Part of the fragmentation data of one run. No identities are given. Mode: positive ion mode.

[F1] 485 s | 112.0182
70.066; 43,
77.013; 45,
79.997; 24,
84.045; 24,
88.005; 87,
89.002; 999,
97.010; 22,
98.008; 698,
100.011; 24,
101.012; 29,
112.018; 282

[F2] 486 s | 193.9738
58.066; 251,
107.049; 164,
135.044; 999,
176.070; 44

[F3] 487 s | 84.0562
56.050; 657,
84.056; 999

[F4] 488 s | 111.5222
78.999; 34,
79.997; 50,
88.005; 999,
89.002; 530,
97.010; 590,
98.008; 310

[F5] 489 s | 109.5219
69.045; 103,
72.938; 49,
74.998; 33,
77.999; 140,
86.007; 33,
87.004; 999,
93.045; 35,
96.010; 135,
98.014; 136

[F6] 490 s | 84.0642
56.050; 999

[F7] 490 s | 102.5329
56.965; 999,
70.013; 89,
79.018; 348,
88.024; 226

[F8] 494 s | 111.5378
69.070; 26,
70.066; 51,
88.005; 999,
89.002; 546,
97.010; 274,
98.008; 308,
100.012; 49,
106.015; 36

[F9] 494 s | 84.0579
56.050; 559,
84.056; 999

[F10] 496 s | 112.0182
70.066; 30,
79.997; 24,
88.005; 51,
89.002; 999,
98.008; 569,
100.012; 27,
101.011; 27,
107.013; 20,
112.018; 231

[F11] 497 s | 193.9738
58.066; 266,
107.049; 198,
135.044; 999

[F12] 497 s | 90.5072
70.066; 59,
71.939; 65,
72.081; 999

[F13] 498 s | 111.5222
57.936; 40,
70.066; 85,
78.999; 30,
88.005; 999,
89.002; 438,
97.010; 524,
98.007; 230,
100.012; 31,
106.015; 31

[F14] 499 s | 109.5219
67.055; 43,
69.045; 192,
71.941; 23,
72.938; 56,
74.998; 66,
77.999; 101,
87.004; 999,
90.948; 25,
93.045; 22,
96.010; 131,
98.014; 200

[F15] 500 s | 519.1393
73.047; 314,
91.058; 487,
114.073; 126,
149.045; 289,
167.055; 468,
190.071; 80,
221.084; 32,
225.043; 123,
227.022; 30,
239.093; 76,
267.000; 148,
281.050; 179,
283.029; 219,
299.061; 999,
344.975; 288,
359.026; 133,
415.036; 167

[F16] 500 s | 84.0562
56.050; 506,
84.056; 999

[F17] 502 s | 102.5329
56.965; 999,
59.061; 24,
60.045; 31,
60.064; 28,
69.913; 69,
69.917; 106,
70.013; 111,
74.097; 26,
79.018; 332,
79.992; 20,
85.029; 22,
88.023; 249,
91.028; 41

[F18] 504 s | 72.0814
51.360; 11,
53.039; 16,
53.795; 12,
55.018; 17,
55.055; 359,
56.634; 14,
57.058; 124,
59.447; 13,
65.108; 12,
72.081; 999

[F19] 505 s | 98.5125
56.050; 288,
56.965; 269,
57.045; 999,
70.066; 220

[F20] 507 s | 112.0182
59.931; 22,
79.997; 30,
88.005; 60,
89.002; 999,
97.010; 28,
98.008; 573,
100.012; 24,
101.011; 30,
107.013; 29,
112.018; 288

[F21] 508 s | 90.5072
56.014; 42,
57.912; 42,
65.039; 41,
68.946; 38,
70.066; 48,
72.081; 999

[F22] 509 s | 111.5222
57.936; 39,
70.066; 74,
79.000; 61,
88.005; 999,
89.002; 456,
97.010; 610,
98.008; 270,
100.014; 66,
106.015; 24

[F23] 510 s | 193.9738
58.066; 284,
107.049; 209,
135.044; 999,
176.070; 29

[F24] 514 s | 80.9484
54.035; 999,
79.055; 231,
80.948; 329

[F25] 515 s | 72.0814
55.019; 21,
55.055; 424,
57.058; 111,
72.081; 999

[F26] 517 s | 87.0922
59.061; 201,
70.066; 535,
87.092; 999

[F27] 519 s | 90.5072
72.081; 999,
73.048; 52

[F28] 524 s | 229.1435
57.071; 109,
71.013; 29,
71.086; 109,
95.086; 21,
99.008; 999,
117.018; 208,
229.141; 759

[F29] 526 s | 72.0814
55.019; 25,
55.055; 350,
57.058; 116,
72.081; 999

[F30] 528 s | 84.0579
53.912; 27,
56.050; 509,
57.054; 179,
84.056; 999

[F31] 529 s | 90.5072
51.496; 54,
52.472; 55,
63.855; 48,
72.081; 999,
72.507; 65,
76.191; 53

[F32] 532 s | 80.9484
54.035; 999,
79.055; 216,
80.948; 199

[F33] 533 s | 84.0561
56.050; 532,
57.053; 302,
71.880; 40,
78.031; 23,
80.905; 24,
84.056; 999

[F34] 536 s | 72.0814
50.552; 13,
53.039; 11,
55.019; 43,
55.055; 375,
56.050; 20,
57.058; 108,
72.081; 999

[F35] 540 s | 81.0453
54.035; 999,
66.896; 27,
79.055; 139,
81.045; 801

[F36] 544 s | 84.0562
56.050; 434,
57.053; 361,
76.879; 22,
84.056; 999

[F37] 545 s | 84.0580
56.050; 516,
57.054; 340,
70.937; 87,
84.056; 999

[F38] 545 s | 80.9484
54.035; 999,
77.984; 22,
79.055; 106,
80.948; 145

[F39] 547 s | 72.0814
53.039; 18,
55.019; 37,
55.055; 348,
56.050; 16,
57.058; 95,
63.008; 7,
72.081; 999

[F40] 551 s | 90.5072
72.045; 83,
72.081; 999

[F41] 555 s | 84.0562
56.050; 626,
57.054; 999,
84.056; 783

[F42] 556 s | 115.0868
56.050; 521,
59.037; 647,
69.071; 130,
70.066; 270,
72.081; 274,
73.077; 999,
74.061; 88,
82.053; 121,
97.076; 146,
98.060; 68,
115.087; 290

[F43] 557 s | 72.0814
53.039; 14,
55.018; 31,
55.055; 419,
56.050; 10,
57.058; 138,
72.081; 999

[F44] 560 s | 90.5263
56.986; 52,
58.030; 55,
72.045; 60,
72.081; 999

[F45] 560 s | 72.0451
53.039; 59,
54.035; 30,
55.019; 92,
55.055; 999,
56.050; 26,
57.058; 311,
72.045; 553

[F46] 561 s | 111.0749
57.935; 23,
68.050; 24,
69.045; 21,
70.066; 147,
78.999; 40,
83.061; 21,
88.005; 999,
97.010; 550,
100.014; 33,
106.015; 30,
111.075; 117

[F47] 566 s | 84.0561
56.050; 620,
57.054; 999,
84.056; 612

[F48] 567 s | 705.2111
73.047; 445,
91.058; 999,
92.057; 134,
93.054; 140,
114.074; 353,
167.055; 175,
223.063; 162,
225.042; 260,
226.043; 192,
227.040; 169,
285.009; 152,
287.007; 141,
299.061; 161,
300.060; 168,
301.058; 148,
355.069; 165,
356.068; 249,
357.067; 217,
358.069; 208,
361.025; 127,
373.100; 166,
432.087; 152

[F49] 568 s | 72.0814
53.039; 8,
54.034; 27,
55.019; 29,
55.055; 331,
56.050; 9,
57.058; 119,
72.081; 999

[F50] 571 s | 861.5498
83.050; 244,
107.049; 680,
121.065; 29,
147.080; 144,
149.059; 164,
159.080; 46,
163.112; 999,
205.122; 47,
219.174; 96,
415.174; 373,
471.237; 255,
527.300; 252,
563.224; 104,
581.236; 64,
619.288; 66,
675.354; 58,
731.417; 42,
861.545; 31

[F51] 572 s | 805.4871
83.050; 217,
107.049; 640,
121.065; 29,
147.080; 174,
149.059; 184,
159.080; 40,
163.112; 999,
205.122; 48,
219.174; 50,
267.122; 25,
309.132; 25,
415.174; 347,
471.237; 231,
527.300; 217,
563.227; 90,
581.237; 25,
619.289; 52,
675.356; 28,
731.411; 27

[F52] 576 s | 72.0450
53.039; 43,
54.034; 44,
55.019; 95,
55.055; 999,
56.050; 66,
57.058; 306,
70.066; 38,
72.045; 598

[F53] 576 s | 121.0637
53.039; 20,
80.050; 27,
81.045; 999,
93.045; 36,
94.052; 20,
94.065; 31,
121.064; 763

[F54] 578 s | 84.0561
56.050; 571,
57.054; 999,
84.056; 554

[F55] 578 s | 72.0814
53.039; 12,
54.034; 17,
55.019; 30,
55.055; 295,
56.050; 16,
57.058; 103,
70.066; 15,
72.081; 999

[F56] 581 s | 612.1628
73.047; 210,
91.058; 400,
114.074; 133,
167.055; 39,
223.063; 382,
225.043; 842,
227.022; 163,
266.999; 137,
268.978; 106,
281.050; 114,
283.030; 215,
285.009; 224,
297.082; 244,
299.061; 999,
322.077; 35,
355.069; 628,
371.102; 84,
373.082; 66

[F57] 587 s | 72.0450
53.039; 45,
54.035; 52,
55.019; 99,
55.055; 999,
56.050; 63,
57.058; 348,
70.066; 30,
72.045; 542

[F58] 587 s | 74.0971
56.050; 454,
57.034; 27,
57.071; 30,
74.097; 999

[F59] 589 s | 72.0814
53.039; 10,
54.035; 13,
55.019; 29,
55.055; 275,
56.050; 20,
57.058; 105,
70.066; 12,
72.081; 999

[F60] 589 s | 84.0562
56.050; 568,
57.054; 999,
67.030; 27,
67.055; 27,
84.056; 597

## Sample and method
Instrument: Q Exactive Plus
State: AL
Setting: city: Birmingham
Method: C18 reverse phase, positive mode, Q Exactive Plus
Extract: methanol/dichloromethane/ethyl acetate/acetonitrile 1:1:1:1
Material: backyard soil
Dataset: Universtiy of Oklahoma USA soils 2019
